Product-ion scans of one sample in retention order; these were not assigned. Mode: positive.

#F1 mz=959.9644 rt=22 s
959.962 100
175.108 9
613.158 8
501.482 8
834.519 8
600.471 6
328.121 6
404.897 6
635.132 6
348.076 5
346.047 5
232.992 5
544.734 5
806.963 5

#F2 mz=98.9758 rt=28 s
98.976 100
80.974 10
82.489 6

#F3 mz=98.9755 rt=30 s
98.975 100
98.066 13

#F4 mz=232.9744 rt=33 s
232.978 100
132.961 38
98.976 36
174.969 29
162.967 28
192.980 28
192.999 25
85.029 21
180.972 21
142.954 20
208.973 20
138.054 19
191.971 18
187.834 18

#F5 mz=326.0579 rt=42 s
326.056 100
130.052 27
295.042 19
231.042 18
84.044 18
257.068 16
137.048 16
286.998 16
317.009 15
211.011 14
303.189 14
136.041 13
321.983 13
300.031 13

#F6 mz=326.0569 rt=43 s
326.056 100
84.044 14
308.006 9
130.049 8
317.016 7
242.069 7
230.224 7
211.042 7
317.051 6
281.916 6
269.037 5
193.029 5
291.064 5
186.009 5

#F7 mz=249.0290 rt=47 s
207.017 100
189.005 39
225.030 27
161.015 16
128.988 13
224.955 11
177.012 11
198.037 11
129.089 10
102.969 10
161.097 10
211.844 10
229.979 9
223.044 9

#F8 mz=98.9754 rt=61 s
98.975 100

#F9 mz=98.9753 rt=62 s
98.976 100

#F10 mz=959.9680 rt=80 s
959.960 100
774.379 17
562.516 16
449.951 15
712.507 15
957.975 14
694.935 13
608.327 12
700.352 12
566.728 12
612.417 12
791.277 12
872.013 12
135.004 11

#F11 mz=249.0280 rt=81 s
207.017 100
189.009 22
145.020 14
225.012 12
224.950 11
231.125 10
208.007 10
223.012 10
148.988 9
143.006 9
221.043 8
224.992 8
225.035 8
135.005 8

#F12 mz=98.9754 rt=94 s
98.975 100
97.967 3

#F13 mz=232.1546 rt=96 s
232.157 100
85.028 20
210.973 13
181.104 12
149.977 11
136.970 11
150.969 11
217.109 11
132.954 10
190.008 10
207.016 10
171.064 10
116.988 9
139.999 9

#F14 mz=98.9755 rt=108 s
98.975 100
98.954 3
97.966 2

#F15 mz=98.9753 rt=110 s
98.974 100

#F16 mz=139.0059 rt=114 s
98.976 100
116.984 29
139.005 29
120.996 22
111.969 15
120.045 9
134.995 3

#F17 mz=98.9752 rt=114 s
98.975 100
80.015 6

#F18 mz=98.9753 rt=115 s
98.975 100
98.512 7
98.642 6

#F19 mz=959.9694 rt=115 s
959.961 100
219.102 16
957.976 16
879.261 13
819.209 12
958.022 10
781.298 10
629.895 9
768.350 9
866.986 8
554.900 8
860.459 8
474.815 7
692.930 7

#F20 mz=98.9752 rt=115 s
98.976 100
98.071 5

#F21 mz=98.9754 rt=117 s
98.976 100
98.913 6
99.002 3
99.062 2

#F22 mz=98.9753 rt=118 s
98.975 100
77.999 6

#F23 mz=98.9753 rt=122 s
98.975 100
98.023 5
98.226 2

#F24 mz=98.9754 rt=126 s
98.976 100
74.954 4

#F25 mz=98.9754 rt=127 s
98.975 100
98.881 4
99.063 3
98.778 3

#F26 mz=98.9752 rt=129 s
98.976 100
98.850 4

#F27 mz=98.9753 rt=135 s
98.975 100
98.062 5
98.019 4

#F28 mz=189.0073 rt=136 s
98.975 100
165.004 43
161.010 39
189.006 39
100.989 33
144.081 29
143.074 28
118.067 27
143.006 20
127.011 19
185.021 19
170.929 18
183.015 17
142.058 16

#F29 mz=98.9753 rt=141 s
98.975 100

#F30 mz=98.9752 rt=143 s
98.975 100
99.057 3
97.967 2

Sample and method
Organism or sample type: Mus musculus
Acquired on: maXis
Study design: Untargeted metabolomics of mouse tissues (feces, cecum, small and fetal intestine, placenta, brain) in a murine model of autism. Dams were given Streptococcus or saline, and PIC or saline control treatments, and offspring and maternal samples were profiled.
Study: CalTech murine model autism study
Keywords: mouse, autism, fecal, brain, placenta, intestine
